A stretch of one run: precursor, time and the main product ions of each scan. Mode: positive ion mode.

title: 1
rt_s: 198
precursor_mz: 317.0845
mz: [246.092,247.102,258.092,274.089,275.096,290.122,291.124]
intensity: [4,17,5,15,20,100,20]

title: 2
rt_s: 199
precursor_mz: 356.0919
mz: [91.051,105.068,107.083,119.084,131.084,133.100,145.100,147.115,157.100,159.115,185.133,199.149,211.149,213.164,227.172,239.183,247.169,254.203,255.210,259.170,261.185,309.079]
intensity: [33,61,47,100,31,61,56,47,30,56,40,52,51,56,29,37,37,38,28,30,38,47]

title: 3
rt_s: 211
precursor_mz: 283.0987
mz: [91.049,95.079,169.062,184.045,195.072,197.064,198.063,199.086,208.971,222.068,223.068,225.053,226.059,283.097]
intensity: [6,6,14,8,5,33,6,10,5,8,7,100,31,5]

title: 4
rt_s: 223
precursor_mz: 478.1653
mz: [249.114,291.102,292.105,293.111,303.106,319.097,320.097,373.137]
intensity: [5,100,21,4,3,22,6,4]

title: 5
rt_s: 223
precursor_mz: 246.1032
mz: [105.068,137.023,141.071,142.073,197.057,198.060,200.043,201.042,215.063,216.073,225.048,226.059,228.044,229.042,230.052,242.054,243.066,244.069]
intensity: [4,4,5,4,6,4,6,4,4,6,6,8,14,20,3,5,50,100]

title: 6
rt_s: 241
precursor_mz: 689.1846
mz: [277.086,278.095,279.101,302.095,305.083,320.106,323.075,338.117,349.054,350.056,351.061,609.136,611.123,623.152,624.155,627.149,628.150,651.146,652.155,669.158,670.161,671.162]
intensity: [14,24,6,9,19,37,24,10,100,27,15,8,7,14,6,34,15,20,10,39,18,6]

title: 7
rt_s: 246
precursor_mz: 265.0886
mz: [91.053,130.033,130.126,136.071,161.084,181.067,182.077,185.067,198.071,199.077,200.070,202.007,209.101,221.060,222.063,225.043,237.093,250.065,265.088]
intensity: [1,2,3,1,2,12,3,2,3,7,2,2,3,2,4,1,2,3,100]

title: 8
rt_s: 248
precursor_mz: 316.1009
mz: [157.068,245.087,246.091,260.110,270.094,271.094,272.095,273.081,274.086,275.094,279.090,286.091,287.111,288.104,291.106,297.104,298.096,299.085,300.089,301.087,303.091,316.101]
intensity: [1,3,1,2,2,2,8,29,6,5,1,2,2,3,1,2,1,15,13,5,8,100]

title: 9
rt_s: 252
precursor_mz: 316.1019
mz: [202.077,245.096,247.080,248.085,258.072,259.074,261.093,272.086,273.088,274.088,275.081,276.080,286.067,287.072,289.075,291.102,301.088,302.090,303.074,304.075,305.079,316.099]
intensity: [5,9,5,5,5,3,7,3,26,6,7,18,3,5,4,10,13,5,5,100,6,41]

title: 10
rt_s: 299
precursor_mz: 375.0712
mz: [243.064,275.070,276.063,299.255,300.068,300.267,301.083,304.052,314.039,315.054,319.098,320.098,329.067,332.055,333.051,344.054,345.054,346.072,347.075,348.077,357.060,375.072]
intensity: [5,3,6,11,3,4,4,21,4,5,7,4,5,50,9,11,10,10,45,13,4,100]

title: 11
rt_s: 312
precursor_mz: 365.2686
mz: [95.079,116.958,174.994,216.035,223.103,237.156,259.111,271.108,307.199,308.187,309.193,325.201,326.204,338.069,343.217,362.080,363.093,363.288,365.271]
intensity: [5,5,6,4,4,4,4,4,6,6,5,14,6,4,14,5,7,5,100]

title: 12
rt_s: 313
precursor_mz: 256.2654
mz: [91.053,92.052,93.067,94.066,95.085,97.071,99.070,105.061,107.083,108.091,111.076,115.068,116.107,121.099,122.100,125.100,134.956,135.112,135.969,139.110,149.130,256.265]
intensity: [19,6,24,4,20,14,3,5,25,3,7,5,5,10,4,4,5,8,4,10,8,100]

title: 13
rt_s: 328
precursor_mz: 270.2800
mz: [91.050,93.058,102.091,136.079,227.100,270.281]
intensity: [8,7,5,13,9,100]

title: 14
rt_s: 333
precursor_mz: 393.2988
mz: [107.089,109.094,116.972,121.097,125.987,133.099,149.133,163.110,167.028,174.985,175.149,178.187,189.001,195.065,227.060,257.107,297.134,313.286,315.150,329.174,373.301,393.300]
intensity: [16,7,10,5,6,7,6,5,7,6,5,5,6,7,6,5,5,5,6,6,5,100]

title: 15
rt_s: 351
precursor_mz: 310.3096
mz: [100.075,226.249,268.325,292.139,310.312]
intensity: [3,6,3,4,100]

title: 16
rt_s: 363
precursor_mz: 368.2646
mz: [93.067,95.083,96.082,100.037,107.079,109.101,110.103,111.043,121.101,126.035,127.040,137.135,149.125,178.170,231.177,249.236,317.309,331.319,349.316,365.294,366.311,368.266]
intensity: [3,2,3,2,2,4,3,4,3,53,3,2,3,3,2,2,2,2,2,5,4,100]

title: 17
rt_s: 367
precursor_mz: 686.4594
mz: [188.102,199.101,210.119,276.169,336.278,355.119,356.134,415.259,421.249,492.298,545.450,549.335,549.490,550.490,551.506,591.388,642.424,667.560,682.949,683.428,683.567,686.458]
intensity: [1,1,1,2,1,2,1,1,1,1,1,2,14,4,1,1,2,1,1,3,2,100]

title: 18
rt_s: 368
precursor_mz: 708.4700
mz: [201.247,215.080,217.112,288.696,299.261,300.267,303.087,321.116,355.298,512.312,537.493,563.498,564.506,565.509,620.911,621.428,654.524,689.357,705.521,705.997,706.485,708.469]
intensity: [7,9,9,8,14,11,7,8,8,7,13,41,53,29,19,8,8,7,9,9,19,100]

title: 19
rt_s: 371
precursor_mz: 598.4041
mz: [115.085,259.168,261.083,311.311,313.259,351.313,352.307,355.291,357.321,369.320,497.337,524.364,525.355,526.355,527.380,579.506,583.423,595.426,595.735,596.416,596.599,598.400]
intensity: [6,4,3,3,4,4,2,3,2,4,2,3,11,7,4,2,3,3,4,3,3,100]

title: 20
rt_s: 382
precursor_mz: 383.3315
mz: [95.084,96.082,97.097,101.034,109.101,121.098,123.109,135.110,193.191,207.203,327.098,331.336,333.347,338.325,367.337,381.320,383.331]
intensity: [14,8,10,5,9,9,9,10,7,12,8,9,11,5,7,54,100]

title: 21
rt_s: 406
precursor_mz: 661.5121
mz: [137.065,138.057,183.074,242.284,373.294,389.316,391.312,402.245,417.278,419.287,420.288,421.279,423.330,431.299,519.435,541.880,595.385,618.543,658.466,659.509,659.925,661.516]
intensity: [4,4,5,2,3,2,2,2,3,45,7,3,3,2,12,3,2,2,7,6,10,100]

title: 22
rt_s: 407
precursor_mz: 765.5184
mz: [490.323,497.281,502.330,509.286,511.291,512.308,521.295,523.279,584.377,589.474,606.899,656.437,700.445,715.469,723.457,744.560,751.315,761.850,762.014,762.511,763.515,765.520]
intensity: [9,15,10,13,22,12,13,18,10,13,11,13,13,10,10,11,10,17,10,12,34,100]

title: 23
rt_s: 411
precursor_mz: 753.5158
mz: [113.020,423.279,449.288,453.287,469.276,483.273,484.273,497.273,498.276,499.280,511.285,512.294,513.285,525.306,537.493,577.481,578.483,619.498,750.925,751.114,751.303,753.520]
intensity: [1,2,1,2,3,5,2,29,9,1,19,4,2,2,2,8,3,3,4,2,2,100]

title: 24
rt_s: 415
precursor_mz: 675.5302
mz: [137.063,138.048,183.071,405.308,419.287,431.289,432.288,433.304,434.309,435.308,445.305,446.296,447.325,533.455,534.459,635.482,672.691,673.513,675.527]
intensity: [3,2,3,1,4,19,6,39,9,2,1,1,2,5,2,1,1,29,100]

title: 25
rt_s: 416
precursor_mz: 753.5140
mz: [217.093,218.076,263.097,483.271,495.313,497.277,498.273,511.292,513.333,514.340,533.448,534.459,577.481,578.480,737.551,750.513,750.703,750.897,751.106,751.302,751.502,753.510]
intensity: [24,13,15,8,12,18,11,8,23,11,39,9,9,9,35,18,25,37,43,26,24,100]

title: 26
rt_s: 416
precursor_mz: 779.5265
mz: [366.222,475.801,511.282,523.298,524.269,525.311,533.335,535.318,536.311,603.501,707.479,724.451,745.543,775.766,776.043,776.290,776.514,777.122,777.331,777.536,777.722,779.530]
intensity: [4,4,11,6,4,5,5,16,7,7,5,4,4,8,8,8,9,5,5,20,5,100]

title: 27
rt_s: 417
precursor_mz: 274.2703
mz: [201.117,254.244,256.259,257.266,274.271]
intensity: [8,7,12,6,100]

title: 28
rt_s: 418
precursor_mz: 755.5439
mz: [199.090,217.090,218.084,402.249,454.279,495.299,496.311,497.259,499.308,505.320,511.289,513.325,533.449,534.453,535.335,562.352,669.397,737.529,738.543,752.527,753.507,755.540]
intensity: [7,14,6,7,7,7,7,10,7,12,10,18,25,8,6,7,6,13,8,7,57,100]

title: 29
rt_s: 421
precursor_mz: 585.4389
mz: [257.152,258.153,453.314,456.311,472.304,473.324,483.377,484.384,510.365,511.372,512.373,513.373,529.371,539.441,541.453,553.421,557.437,567.436,569.445,582.356,583.416,585.446]
intensity: [17,5,5,3,4,6,6,4,4,100,53,7,6,6,7,6,5,9,4,7,8,35]

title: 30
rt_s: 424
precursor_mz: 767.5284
mz: [469.273,483.312,489.335,497.271,498.273,511.293,525.303,526.315,540.371,591.495,592.489,633.481,665.428,678.987,710.500,722.476,762.308,764.856,765.189,765.524,765.851,767.531]
intensity: [8,3,2,29,6,7,17,7,2,13,4,2,3,2,3,2,3,27,31,36,17,100]

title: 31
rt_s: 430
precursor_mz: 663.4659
mz: [251.040,307.123,327.086,383.144,439.211,440.212,495.273,496.278,497.281,551.338,552.333,553.345,607.398,608.404]
intensity: [3,3,7,10,33,8,100,38,8,47,25,3,11,6]

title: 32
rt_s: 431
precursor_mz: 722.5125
mz: [439.216,440.215,495.269,496.272,551.338,552.340,607.403,685.442,686.452]
intensity: [8,3,26,5,16,7,3,100,23]

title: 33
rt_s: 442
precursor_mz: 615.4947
mz: [352.287,360.267,373.279,374.283,375.277,387.295,388.287,612.376,615.500]
intensity: [2,1,33,9,2,9,2,3,100]

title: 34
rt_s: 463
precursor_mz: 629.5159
mz: [115.084,138.067,365.313,366.316,370.294,373.289,384.325,385.315,387.299,388.302,585.423,629.521]
intensity: [2,1,2,1,1,4,1,1,44,10,1,100]

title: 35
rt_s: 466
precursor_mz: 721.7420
mz: [247.829,453.303,466.313,479.312,504.303,510.861,540.377,684.971,685.459,704.998,707.289,709.487,715.495,718.020,718.242,718.985,719.292,719.474,719.646,719.807,719.988,721.742]
intensity: [5,6,6,5,5,5,6,5,10,5,5,5,5,5,9,5,9,5,15,14,5,100]

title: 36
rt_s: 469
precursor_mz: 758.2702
mz: [195.002,382.927,468.284,511.334,526.356,541.323,555.344,607.411,704.981,721.489,744.005,749.003,754.109,754.510,754.718,755.673,755.896,756.175,756.348,756.509,756.723,758.267]
intensity: [5,4,5,6,5,6,5,5,5,5,6,5,14,13,9,5,4,8,14,18,4,100]

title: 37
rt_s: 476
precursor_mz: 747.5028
mz: [387.906,415.259,447.292,459.293,533.859,561.132,576.059,584.383,589.363,608.404,663.469,671.934,711.084,743.828,744.159,744.511,744.700,744.869,745.173,745.515,745.844,747.507]
intensity: [3,3,3,3,4,3,3,4,3,7,3,3,3,3,8,7,15,39,32,39,12,100]

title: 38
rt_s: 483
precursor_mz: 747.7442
mz: [461.269,475.305,528.843,536.373,562.379,599.385,608.395,692.571,709.383,712.361,735.992,736.495,743.988,744.328,744.681,744.863,745.167,745.507,745.700,745.850,746.166,747.755]
intensity: [6,7,6,6,6,6,7,7,18,7,6,6,19,10,33,35,76,100,22,18,12,63]

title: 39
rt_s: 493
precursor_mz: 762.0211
mz: [351.889,371.259,389.253,424.274,467.331,591.389,598.382,613.411,613.916,671.437,723.478,725.469,744.685,745.102,745.691,750.740,754.639,758.012,758.494,759.323,760.500,762.015]
intensity: [3,3,2,3,3,3,3,3,3,3,3,2,4,9,3,3,3,4,3,3,5,100]

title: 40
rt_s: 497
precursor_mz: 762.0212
mz: [277.186,438.282,555.374,584.385,591.397,620.918,621.440,671.435,686.979,743.009,744.917,745.102,748.490,748.678,753.513,757.310,758.002,758.532,758.901,760.124,760.513,762.022]
intensity: [5,6,9,5,5,5,5,5,5,5,9,5,5,8,5,5,6,6,9,5,12,100]

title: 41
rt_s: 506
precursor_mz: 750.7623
mz: [297.204,375.233,377.245,504.321,556.352,584.383,621.424,664.448,665.443,685.959,694.891,736.292,747.098,747.488,747.704,747.912,748.333,748.495,748.673,748.858,748.982,750.759]
intensity: [4,4,4,4,5,4,4,4,4,4,4,8,6,7,10,5,10,14,8,4,4,100]

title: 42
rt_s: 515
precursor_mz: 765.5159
mz: [512.313,531.340,643.446,665.454,728.490,736.491,750.739,753.301,753.709,753.926,761.755,761.915,762.120,762.314,762.521,762.721,762.948,763.031,763.116,763.310,763.512,765.519]
intensity: [3,4,3,4,5,5,4,3,5,5,3,8,21,15,18,5,5,3,5,5,9,100]

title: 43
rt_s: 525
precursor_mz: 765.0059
mz: [541.358,649.209,692.452,709.473,728.738,736.086,736.293,741.699,747.898,753.304,753.507,753.691,761.163,761.921,762.104,762.298,762.515,762.696,762.904,763.086,763.303,763.497]
intensity: [27,23,32,34,34,32,34,24,36,29,50,60,31,49,91,100,65,48,87,66,46,75]

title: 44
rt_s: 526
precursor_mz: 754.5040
mz: [468.293,504.337,533.840,549.355,569.385,626.426,685.458,691.066,709.476,717.484,724.483,739.311,742.892,746.747,750.513,750.751,751.513,751.701,752.860,754.513]
intensity: [7,9,5,5,6,7,5,6,7,7,5,6,6,5,6,9,10,6,5,100]

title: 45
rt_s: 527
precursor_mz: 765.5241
mz: [157.113,389.251,649.431,681.483,736.287,751.033,751.474,753.105,753.289,753.522,753.683,753.918,762.119,762.316,762.529,762.724,762.902,763.097,763.295,763.517,763.735,765.518]
intensity: [3,3,4,3,3,3,4,4,5,5,5,4,18,12,18,6,6,14,5,4,5,100]

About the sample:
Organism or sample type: Streptomyces sp. QL37
Acquired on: microTOF LC
Preparation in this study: Culture extracts diluted 1:10 and analysed by microTOF LC-MS; media controls diluted 1:10 or 1:100.
Medium: R5 medium
Genotype: overexpression of lugOIV under ermE promoter
Dataset: Streptomyces species QL37 standards
Keywords: standards, pure compounds
